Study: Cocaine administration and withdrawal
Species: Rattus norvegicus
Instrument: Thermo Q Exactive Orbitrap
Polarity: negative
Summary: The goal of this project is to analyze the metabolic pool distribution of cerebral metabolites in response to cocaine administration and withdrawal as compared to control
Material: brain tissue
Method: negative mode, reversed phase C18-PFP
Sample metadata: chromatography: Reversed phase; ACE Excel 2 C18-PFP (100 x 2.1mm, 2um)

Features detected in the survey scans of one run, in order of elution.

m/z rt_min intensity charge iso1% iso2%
824.0 5.60 2.2e4 - - -
940.4 5.60 1.9e4 - - -
452.4 5.60 1.9e4 - - -
938.1 5.60 1.7e4 - - -
487.5 5.60 1.4e4 - - -
399.2 5.60 1.3e4 - - -
396.1 5.60 1.3e4 - - -
580.1 5.60 1.2e4 - - -
250.2 5.60 1.1e4 - - -
547.5 5.60 1.0e4 - - -
143.1 5.60 1.0e4 - - -
965.5 5.60 1.0e4 - - -
524.4 5.60 9.8e3 - - -
950.8 5.60 9.6e3 - - -
375.5 5.60 9.1e3 - - -
691.6 5.60 8.7e3 - - -
261.3 5.60 8.4e3 - - -
264.2 5.60 7.3e3 - - -
340.4 5.60 6.0e3 - - -
456.4 5.60 5.8e3 - - -
890.4 5.61 3.8e4 - - -
415.1 5.61 3.2e4 - - -
564.6 5.61 3.2e4 - - -
790.7 5.61 3.1e4 - - -
249.3 5.61 3.0e4 - - -
944.2 5.61 2.9e4 1 39 -
589.6 5.61 2.9e4 - - -
231.2 5.61 2.8e4 - - -
729.3 5.61 2.8e4 1 52 -
423.5 5.61 2.3e4 - - -
656.1 5.61 2.3e4 - - -
798.2 5.61 1.8e4 - - -
480.4 5.61 1.8e4 - - -
653.0 5.61 1.7e4 - - -
806.2 5.61 1.7e4 - - -
654.1 5.61 1.5e4 - - -
374.8 5.61 1.5e4 - - -
901.5 5.61 1.4e4 - - -
866.0 5.61 1.3e4 - - -
633.4 5.61 1.3e4 - - -
